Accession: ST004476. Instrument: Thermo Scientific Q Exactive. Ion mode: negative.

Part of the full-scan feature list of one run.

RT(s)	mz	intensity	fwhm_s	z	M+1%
1035	143.021	1.1e7	39	-	-
1035	141.070	9.6e6	3	-	-
1035	346.019	3.4e6	36	-	-
1035	471.033	2.5e6	23	-	-
1035	604.014	2.4e6	10	2	37
1035	106.041	2.1e6	1	-	-
1035	471.009	1.5e6	29	-	-
1035	727.519	1.3e6	9	-	-
1035	83.025	1.0e6	2	-	-
1036	551.032	4.3e7	22	-	-
1036	656.996	1.3e7	22	1	17
1036	140.963	1.1e7	3	1	4
1036	821.002	7.3e6	17	-	-
1036	797.041	6.7e6	16	-	-
1036	716.041	3.3e6	18	-	-
1036	879.043	3.2e6	16	-	-
1036	697.997	2.9e6	17	-	-
1036	645.015	2.8e6	12	-	-
1036	709.978	1.7e6	18	-	-
1036	696.988	1.5e6	30	-	-
1036	534.493	1.1e6	19	-	-
1036	756.039	1.0e6	8	-	-
1036	305.189	1.0e6	4	-	-
1036	627.975	1.7e6	24	-	-
1036	575.494	1.6e6	18	-	-
1036	844.963	1.6e6	22	-	-
1036	809.021	1.5e6	11	1	28
1036	904.007	1.4e6	13	-	-
1036	821.502	1.1e6	9	-	-
1036	96.970	4.4e6	2	-	-
1036	985.007	2.4e6	17	-	-
1036	768.020	2.0e6	11	2	54
1036	686.518	1.2e6	13	-	-
1036	563.013	9.9e5	10	-	-
1037	634.038	4.8e6	20	-	-
1037	615.995	4.3e6	18	2	39
1037	635.014	2.1e6	26	1	24
1037	553.036	1.8e6	22	-	-
1037	553.988	1.5e6	17	-	-
1037	222.910	1.5e6	14	-	-
1037	780.502	1.2e6	10	-	-
1037	740.976	9.7e5	30	-	-
1037	141.071	1.0e7	2	-	-
1038	264.016	2.5e6	39	-	-
1038	735.005	9.9e5	5	-	-
1038	223.124	1.3e6	1	-	-
1038	305.190	1.1e6	4	-	-
1039	731.012	1.6e6	27	1	35
1039	411.991	1.3e6	36	-	-
1039	78.959	1.1e6	8	-	-
1039	567.006	4.8e6	31	-	-
1039	649.009	3.1e6	29	1	19
1039	754.974	1.8e6	4	1	23
1039	664.983	1.5e6	4	-	-
1039	404.003	1.3e6	5	-	-
1039	813.015	1.2e6	9	-	-
1039	485.003	8.0e6	6	-	-
1039	582.981	1.3e6	5	1	24
1039	306.019	1.1e6	9	-	-
1040	140.963	9.0e6	5	-	-
1040	836.977	1.2e6	7	1	31
1040	140.965	5.2e6	2	-	-
1041	320.997	1.7e7	6	1	9
1041	403.000	1.2e7	6	-	-
1041	672.970	1.8e6	5	1	22
1041	568.985	1.0e6	4	-	-
1041	442.992	3.6e6	5	1	11
1041	590.967	2.5e6	5	-	-
1041	508.964	2.0e6	5	-	-
1041	78.959	1.1e6	2	-	-
1041	500.977	9.4e5	4	-	-
1041	238.994	8.1e6	6	-	-
1042	224.999	1.4e6	49	-	-
1042	524.995	1.2e6	6	1	20
1042	156.991	3.3e7	7	1	4
1042	360.989	5.6e6	6	1	9
1042	278.986	4.1e6	6	1	9
1042	426.961	2.4e6	5	1	9
1042	119.017	7.7e6	3	1	3
1042	142.996	6.1e6	15	-	-
1042	196.983	1.3e6	6	-	-
1043	99.006	2.3e7	62	1	3
1043	140.964	5.0e6	2	-	-
1043	344.958	2.5e6	5	1	8
1043	434.948	1.0e6	6	-	-
1043	78.959	1.8e6	2	-	-
1043	368.976	2.9e6	7	-	-
1044	246.981	1.4e7	10	1	5
1044	262.955	3.0e6	6	-	-
1044	352.945	1.5e6	7	-	-
1044	220.944	1.0e6	8	-	-
1044	141.072	5.7e6	7	-	-
1044	146.966	4.3e6	2	-	-
1045	286.973	3.5e6	8	1	7
1045	270.942	1.8e6	10	-	-
1045	204.970	5.6e6	12	1	3
1046	200.954	1.0e6	21	-	-
1047	178.972	7.9e6	31	1	3
1047	100.986	9.8e5	32	-	-
1047	141.070	2.9e6	7	-	-
1049	176.983	2.3e6	24	1	3
1050	162.960	1.7e6	15	-	-
1052	106.041	1.8e6	4	1	5
1055	105.989	2.6e6	33	-	-
1056	134.047	4.9e6	39	-	-
1058	75.008	1.1e6	31	-	-
1059	140.962	1.1e6	4	-	-
1063	141.071	9.6e5	4	-	-
1068	155.002	8.2e6	42	-	-
1075	201.025	1.0e6	33	-	-
1076	96.970	2.5e7	34	-	-
1076	78.959	4.2e6	34	-	-
1077	146.966	2.1e6	33	-	-
1077	94.981	7.5e6	34	-	-
1077	145.098	7.3e6	6	-	-
1077	173.104	1.9e6	7	-	-
1077	119.017	1.8e6	33	-	-
1078	89.024	2.9e6	37	-	-
